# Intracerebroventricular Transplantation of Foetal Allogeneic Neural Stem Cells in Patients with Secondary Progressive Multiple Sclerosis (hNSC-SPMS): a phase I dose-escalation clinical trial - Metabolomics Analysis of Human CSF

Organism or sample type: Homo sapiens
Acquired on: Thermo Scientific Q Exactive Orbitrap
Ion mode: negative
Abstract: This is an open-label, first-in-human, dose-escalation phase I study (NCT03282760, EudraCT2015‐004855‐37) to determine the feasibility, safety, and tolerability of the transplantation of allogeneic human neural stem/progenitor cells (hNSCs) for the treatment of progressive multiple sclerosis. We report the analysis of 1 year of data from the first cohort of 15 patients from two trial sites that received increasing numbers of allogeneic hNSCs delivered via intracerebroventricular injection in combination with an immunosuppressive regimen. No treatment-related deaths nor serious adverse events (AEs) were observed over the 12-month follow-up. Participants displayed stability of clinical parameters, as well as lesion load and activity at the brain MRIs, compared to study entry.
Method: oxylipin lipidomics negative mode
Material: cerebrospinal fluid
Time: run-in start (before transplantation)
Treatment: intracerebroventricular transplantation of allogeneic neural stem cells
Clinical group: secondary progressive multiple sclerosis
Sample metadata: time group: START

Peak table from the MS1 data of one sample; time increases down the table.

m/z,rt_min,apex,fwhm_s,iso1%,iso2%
463.096,5.02,2.4e5,2,36,23
115.919,5.02,2.2e5,13,-,-
343.053,5.02,2.0e5,2,19,13
228.966,5.02,1.3e5,2,-,-
593.454,5.02,6.3e4,4,40,-
271.013,5.02,6.3e4,2,-,-
302.005,5.02,5.9e4,2,-,-
222.679,5.02,4.9e4,6,-,-
303.002,5.02,4.9e4,2,-,-
347.011,5.02,4.4e4,3,-,-
377.039,5.02,4.0e4,3,-,-
116.920,5.02,3.2e4,12,-,-
727.443,5.02,3.1e4,2,-,-
503.067,5.02,2.1e4,2,-,-
506.052,5.02,2.1e4,7,-,-
255.233,5.02,1.9e5,10,18,-
347.244,5.02,1.5e5,2,22,-
299.202,5.02,1.2e5,2,22,-
544.386,5.02,9.8e4,2,31,-
224.032,5.02,9.2e4,8,-,-
227.201,5.02,6.2e4,3,-,-
463.234,5.02,5.9e4,25,-,-
337.215,5.02,5.0e4,2,-,-
143.045,5.02,4.8e4,26,-,-
446.161,5.02,3.6e4,3,-,-
367.189,5.02,3.0e4,2,-,-
281.249,5.02,2.1e4,4,-,-
439.153,5.02,2.0e4,23,-,-
241.217,5.02,2.0e4,7,-,-
226.006,5.03,1.5e5,5,-,-
566.347,5.03,1.5e5,2,30,-
283.264,5.03,1.0e5,5,18,-
323.221,5.03,4.8e4,5,-,-
425.258,5.03,4.7e4,3,27,-
255.196,5.03,2.8e4,24,-,-
316.057,5.03,2.5e4,6,-,-
351.252,5.03,2.4e4,4,-,-
227.004,5.04,1.0e5,7,-,-
451.058,5.04,3.0e4,3,-,-
674.129,5.04,2.9e4,2,50,-
160.973,5.04,2.4e4,14,-,-
469.284,5.04,2.1e4,3,-,-
647.110,5.04,1.9e5,3,53,67
613.075,5.04,6.2e4,2,54,38
485.038,5.04,5.9e4,5,-,-
653.407,5.04,5.5e4,3,43,-
307.047,5.04,5.1e4,3,-,-
429.286,5.04,3.0e4,3,-,-
511.098,5.04,2.8e4,4,-,-
291.016,5.04,2.8e4,3,-,-
233.028,5.04,2.4e4,2,-,-
159.009,5.04,2.4e4,3,-,-
356.187,5.04,2.2e4,3,-,-
132.056,5.04,2.0e4,17,-,-
611.133,5.04,1.9e4,2,-,-
569.068,5.05,1.2e5,3,51,29
509.100,5.05,9.5e4,4,-,-
523.062,5.05,2.3e5,3,49,29
433.012,5.05,4.6e4,4,41,-
559.039,5.05,4.4e4,3,-,-
561.036,5.05,2.6e4,2,-,-
222.683,5.05,2.6e4,4,-,-
375.025,5.06,5.7e4,7,25,18
342.265,5.06,2.6e4,3,-,-
311.063,5.06,1.9e4,2,-,-
553.036,5.07,1.9e4,3,-,-
483.041,5.07,1.1e5,5,40,-
502.375,5.07,3.2e4,3,-,-
508.031,5.07,2.3e4,13,-,-
537.096,5.08,5.1e4,3,40,-
486.038,5.08,2.0e4,9,-,-
531.318,5.10,8.7e4,3,29,-
539.013,5.10,3.7e4,3,48,-
639.127,5.10,2.2e4,5,-,-
643.058,5.10,2.2e4,3,-,-
629.126,5.11,2.8e5,4,50,32
232.924,5.11,1.9e5,3,-,-
539.094,5.11,1.9e5,3,45,25
671.100,5.11,1.6e5,3,52,43
602.089,5.11,1.5e5,3,43,30
350.970,5.11,1.4e5,3,-,-
507.002,5.11,1.0e5,3,37,-
491.090,5.11,9.3e4,3,42,-
731.067,5.11,9.1e4,3,55,36
305.964,5.11,8.5e4,3,-,-
653.086,5.11,8.2e4,3,49,30
240.064,5.11,6.6e4,3,-,-
623.126,5.11,6.3e4,4,37,-
393.017,5.11,5.5e4,3,28,-
561.057,5.11,5.3e4,3,47,-
581.047,5.11,4.8e4,3,59,30
627.109,5.11,4.7e4,3,57,-
589.070,5.11,4.1e4,3,51,-
641.017,5.11,3.8e4,3,66,52
564.344,5.11,3.2e4,3,-,-
533.006,5.11,3.0e4,3,-,-
615.110,5.11,2.8e4,3,-,-
342.959,5.11,2.5e4,2,-,-
317.019,5.11,2.5e4,3,-,-
268.943,5.11,2.2e4,1,-,-
490.999,5.11,2.2e4,3,-,-
637.068,5.11,1.9e4,1,-,-
509.011,5.11,2.6e5,3,44,32
453.037,5.11,2.3e5,3,26,-
347.011,5.11,1.9e5,3,19,16
699.077,5.11,1.2e5,4,60,43
418.959,5.11,1.2e5,3,32,26
465.056,5.11,1.2e5,3,36,72
274.972,5.11,1.1e5,3,-,-
667.048,5.11,1.0e5,3,53,46
659.028,5.11,9.0e4,4,60,-
643.141,5.11,6.8e4,4,47,31
306.961,5.11,6.5e4,3,-,-
527.021,5.11,3.1e4,4,-,-
624.109,5.11,2.7e4,3,-,-
233.924,5.11,2.7e4,3,-,-
389.059,5.11,2.6e4,3,-,-
607.001,5.11,2.2e4,3,-,-
713.053,5.11,2.1e4,3,-,-
635.037,5.12,1.5e5,3,50,68
645.066,5.12,1.4e5,3,57,41
701.427,5.12,8.9e4,3,38,-
691.398,5.12,4.1e4,2,-,-
576.998,5.12,3.2e4,3,-,-
316.057,5.12,3.0e4,2,-,-
525.042,5.12,3.0e4,3,-,-
698.287,5.12,2.9e4,3,-,-
611.134,5.12,2.9e4,3,-,-
638.126,5.12,2.5e4,4,-,-
478.294,5.12,2.1e4,3,-,-
744.141,5.12,1.9e4,23,59,-
671.268,5.12,2.5e5,3,37,36
315.058,5.12,1.4e5,3,-,-
647.109,5.12,9.3e4,3,57,72
725.323,5.12,4.9e4,3,53,-
701.165,5.12,2.9e4,3,44,-
739.339,5.12,2.0e4,2,-,-
689.092,5.12,2.0e4,3,63,-
661.026,5.13,4.6e4,4,44,-
257.212,5.13,2.1e4,5,-,-
369.141,5.14,7.1e4,2,20,-
415.147,5.14,2.3e4,3,-,-
583.257,5.15,9.1e4,3,41,-
333.138,5.15,5.5e4,2,-,-
613.076,5.16,4.9e4,3,54,32
158.892,5.16,2.0e4,24,-,-
505.302,5.16,1.9e4,3,-,-
553.037,5.17,2.2e4,4,42,-
431.124,5.18,3.6e4,6,35,-
573.091,5.18,2.9e4,3,46,-
597.081,5.19,1.7e5,3,50,33
271.228,5.19,8.8e4,4,-,-
477.370,5.19,2.7e4,2,-,-
633.058,5.19,2.5e4,3,57,54
523.062,5.20,2.3e5,3,49,33
643.087,5.20,5.5e4,3,46,36
559.039,5.20,4.2e4,2,39,58
569.068,5.20,4.0e4,2,41,-
363.222,5.20,2.6e4,4,-,-
351.221,5.20,2.3e4,3,-,-
451.023,5.20,1.9e4,3,-,-
434.304,5.21,2.0e4,5,-,-
531.318,5.22,5.0e4,3,34,-
723.108,5.22,2.1e4,3,62,86
733.137,5.23,8.5e4,3,67,45
353.216,5.23,2.1e4,5,-,-
387.061,5.24,2.7e5,3,32,15
573.091,5.25,9.0e4,2,45,55
475.364,5.26,4.1e4,2,-,-
685.417,5.26,2.7e4,2,-,-
515.051,5.26,2.5e4,2,-,-
451.060,5.26,2.5e4,2,-,-
321.210,5.27,1.4e5,3,-,-
301.041,5.29,2.0e5,3,-,-
133.068,5.29,1.4e5,2,-,-
224.672,5.29,1.3e5,3,-,-
140.070,5.29,1.2e5,4,-,-
225.377,5.29,1.0e5,3,-,-
284.085,5.29,1.0e5,4,-,-
171.026,5.29,9.9e4,5,-,-
519.103,5.29,7.5e4,3,-,-
136.047,5.29,2.6e5,2,-,-
239.670,5.29,1.9e5,3,-,-
223.677,5.29,1.6e5,3,-,-
282.994,5.29,1.3e5,3,-,-
164.818,5.29,1.3e5,3,-,-
150.988,5.29,1.2e5,3,-,-
375.025,5.29,1.0e5,3,-,-
639.182,5.30,1.6e5,3,-,-
221.048,5.30,1.5e5,3,-,-
118.961,5.30,8.6e4,3,-,-
659.027,5.30,8.6e4,4,-,-
507.030,5.30,8.2e4,5,-,-
127.037,5.30,5.2e4,5,-,-
206.996,5.30,2.6e5,3,-,-
167.019,5.30,1.2e5,3,-,-
381.054,5.30,1.0e5,4,-,-
598.130,5.31,1.2e5,3,-,-
643.140,5.31,1.1e5,2,-,-
475.364,5.31,9.3e4,2,-,-
240.665,5.31,8.8e4,3,-,-
511.234,5.31,8.6e4,2,-,-
509.064,5.31,2.6e5,3,53,37
449.312,5.31,1.5e5,3,-,-
165.261,5.31,1.4e5,3,-,-
531.046,5.31,9.3e4,3,-,-
312.505,5.32,2.1e5,2,-,-
391.019,5.32,1.4e5,3,-,-
553.109,5.32,1.3e5,3,-,-
599.114,5.32,9.7e4,2,-,-
377.003,5.32,5.7e4,2,-,-
301.005,5.32,5.4e4,2,-,-
657.158,5.32,6.9e4,17,-,-
575.070,5.32,4.9e4,2,-,-
434.011,5.32,4.1e4,2,-,-
567.089,5.33,2.1e5,4,-,-
495.049,5.33,8.3e4,3,-,-
473.348,5.33,3.4e4,2,-,-
173.117,5.33,2.9e4,10,-,-
596.102,5.33,5.9e4,2,-,-
239.160,5.33,4.8e4,2,-,-
157.097,5.33,3.1e4,14,-,-
649.089,5.34,8.4e4,1,-,-
433.011,5.34,7.6e4,2,-,-
106.040,5.34,5.1e4,15,-,-
451.023,5.34,4.5e4,2,-,-
730.179,5.34,4.3e4,9,-,-
505.052,5.34,3.7e4,1,-,-
125.071,5.34,3.7e4,9,-,-
164.082,5.34,3.5e4,13,-,-
167.082,5.34,3.2e4,11,-,-
517.030,5.34,3.1e4,2,-,-
568.089,5.34,8.6e4,4,-,-
656.160,5.34,7.9e4,16,-,-
432.032,5.34,5.0e4,6,-,-
299.259,5.34,4.5e4,3,-,-
731.177,5.34,3.6e4,8,-,-
651.086,5.34,3.2e4,2,-,-
224.671,5.34,2.2e4,3,-,-
171.019,5.34,2.1e4,16,-,-
301.023,5.35,1.9e5,3,-,-
109.039,5.35,6.5e4,18,-,-
115.039,5.35,5.1e4,18,-,-
180.972,5.35,4.5e4,18,-,-
149.198,5.35,3.1e4,2,-,-
158.892,5.35,2.2e4,16,-,-
407.187,5.35,2.2e4,4,-,-
197.093,5.35,2.0e4,13,-,-
127.038,5.35,1.9e4,9,-,-
300.025,5.35,2.5e5,3,-,-
121.039,5.35,3.4e4,17,-,-
403.092,5.35,2.3e4,5,-,-
144.065,5.35,2.2e4,16,-,-
433.029,5.36,3.7e4,5,-,-
162.019,5.36,2.7e4,10,-,-
269.151,5.36,2.3e4,3,-,-
302.023,5.36,2.2e4,2,-,-
431.033,5.37,1.4e5,6,-,-
557.059,5.37,4.2e4,3,-,-
146.982,5.37,4.1e4,15,-,-
159.893,5.37,4.1e4,17,-,-
317.106,5.37,2.7e4,4,-,-
433.103,5.37,2.6e4,8,-,-
192.928,5.37,2.6e4,14,-,-
559.057,5.37,2.4e4,2,-,-
223.121,5.37,2.3e4,3,-,-
165.066,5.37,2.3e4,15,-,-
384.935,5.37,2.0e4,3,-,-
464.237,5.37,2.0e4,4,-,-
243.160,5.37,2.0e4,9,-,-
239.164,5.37,1.9e4,4,-,-
201.149,5.37,1.9e4,4,-,-
108.044,5.37,2.8e4,16,-,-
125.034,5.37,2.8e4,14,-,-
659.082,5.37,2.4e4,7,-,-
168.102,5.37,2.1e4,7,-,-
223.379,5.38,5.6e4,4,-,-
239.449,5.38,5.1e4,3,-,-
121.028,5.38,3.8e4,18,-,-
379.156,5.38,2.0e4,16,-,-
535.098,5.38,4.3e4,3,45,42
178.098,5.38,3.1e4,17,-,-
616.104,5.38,3.1e4,3,42,-
216.124,5.38,2.9e4,14,-,-
509.064,5.39,2.4e5,3,39,25
391.019,5.39,1.3e5,3,30,20
589.087,5.39,1.2e5,3,52,68
531.046,5.39,1.1e5,3,36,23
433.067,5.39,6.5e4,3,31,19
553.109,5.39,6.3e4,3,-,-
437.025,5.39,4.0e4,3,-,-
318.980,5.39,3.6e4,3,-,-
374.063,5.39,2.9e4,3,-,-
525.078,5.39,2.3e4,3,-,-
304.964,5.39,1.9e4,2,-,-
593.082,5.39,1.9e4,3,-,-
643.141,5.40,4.2e4,3,50,-
689.030,5.40,2.9e4,2,37,-
703.108,5.40,1.9e4,2,-,-
667.048,5.40,2.6e5,2,48,44
418.958,5.40,1.5e5,3,42,25
713.053,5.40,1.1e5,2,53,37
759.044,5.40,8.4e4,3,66,38
689.093,5.40,7.7e4,3,62,47
467.052,5.40,5.0e4,3,-,-
662.056,5.40,4.7e4,2,50,43
735.035,5.40,4.5e4,2,55,-
527.021,5.40,3.7e4,2,50,-
576.997,5.40,3.2e4,2,58,-
583.048,5.40,2.6e4,3,-,-
703.025,5.40,2.1e4,2,-,-
705.022,5.40,2.0e4,2,-,-
137.026,5.41,5.2e4,8,-,-
439.283,5.43,6.3e4,3,-,-
447.081,5.43,2.2e4,6,-,-
433.011,5.44,1.3e5,4,39,22
649.089,5.44,1.1e5,3,51,74
271.228,5.44,1.1e5,3,17,-
451.023,5.44,1.0e5,4,31,23
505.051,5.44,4.3e4,4,-,-
102.955,5.44,2.7e4,15,-,-
773.095,5.44,2.4e4,4,-,-
569.068,5.44,2.4e4,4,-,-
774.096,5.44,2.2e4,2,69,-
493.070,5.44,8.3e4,5,42,27
591.050,5.44,3.7e4,4,41,28
155.082,5.44,3.0e4,17,-,-
595.102,5.45,1.9e5,3,51,32
369.301,5.45,2.4e4,2,-,-
457.317,5.46,3.1e4,3,-,-
573.090,5.46,2.9e4,4,-,-
537.114,5.46,2.5e4,2,-,-
659.402,5.46,3.4e4,3,50,-
489.278,5.46,2.2e4,4,-,-
654.459,5.46,2.0e4,5,-,-
227.201,5.47,1.3e5,2,11,-
295.189,5.47,5.7e4,2,-,-
581.049,5.47,2.2e5,3,48,39
649.035,5.47,5.5e4,3,54,48
761.132,5.47,2.8e4,3,73,55
707.077,5.48,2.6e5,3,57,70
490.996,5.48,1.2e5,3,47,31
739.088,5.48,9.6e4,3,54,42
755.133,5.48,2.7e4,3,58,-
717.105,5.49,6.9e4,3,69,52
734.096,5.49,5.2e4,3,69,52
233.028,5.49,3.6e4,2,-,-
307.047,5.49,3.1e4,3,-,-
641.107,5.49,3.1e4,4,57,-
159.008,5.49,2.7e4,3,-,-
721.129,5.49,1.3e5,3,61,88
224.032,5.49,9.7e4,6,-,-
568.362,5.50,5.7e4,2,-,-
498.093,5.50,5.4e4,7,-,-
691.428,5.50,4.7e4,4,45,-
597.081,5.50,3.8e4,3,43,-
685.417,5.50,3.2e4,3,40,-
327.233,5.51,1.2e5,2,27,-
557.479,5.51,2.1e4,2,-,-
115.919,5.52,2.3e5,8,-,-
659.027,5.52,1.1e5,3,55,40
103.039,5.52,8.7e4,16,-,-
323.221,5.52,7.8e4,3,15,-
731.067,5.52,7.7e4,3,64,43
299.259,5.52,4.7e4,2,-,-
474.192,5.52,4.0e4,3,-,-
643.086,5.52,3.5e4,2,53,43
613.542,5.52,3.3e4,3,54,-
429.195,5.52,2.6e4,2,-,-
585.510,5.53,5.5e4,3,46,-
470.198,5.53,2.6e4,2,-,-
297.244,5.53,7.9e4,4,22,-
655.069,5.53,3.6e4,2,51,-
352.286,5.53,2.1e4,2,-,-
649.053,5.54,3.9e4,2,-,-
433.030,5.54,3.2e4,9,-,-
659.083,5.54,2.4e4,2,-,-
613.076,5.55,1.8e5,2,55,43
651.052,5.55,2.7e4,2,-,-
339.254,5.55,2.0e4,7,-,-
301.023,5.55,2.8e5,3,-,-
282.995,5.55,9.0e4,3,-,-
499.090,5.55,6.6e4,15,43,-
302.023,5.55,3.3e4,5,-,-
717.444,5.55,2.8e4,5,-,-
343.053,5.55,2.6e4,6,-,-
557.060,5.57,1.5e5,2,41,58
739.088,5.57,1.2e5,2,64,46
723.128,5.57,7.6e4,2,56,-
649.035,5.57,5.7e4,1,-,-
722.130,5.57,5.6e4,2,-,-
490.997,5.57,2.7e5,2,36,27
445.085,5.57,2.6e5,3,-,-
761.133,5.57,2.4e5,2,72,49
734.096,5.57,1.4e5,2,63,44
785.093,5.57,7.5e4,2,58,53
387.097,5.57,6.9e4,3,29,-
457.317,5.57,6.2e4,2,18,-
611.115,5.57,5.6e4,3,47,34
775.147,5.57,5.3e4,2,50,38
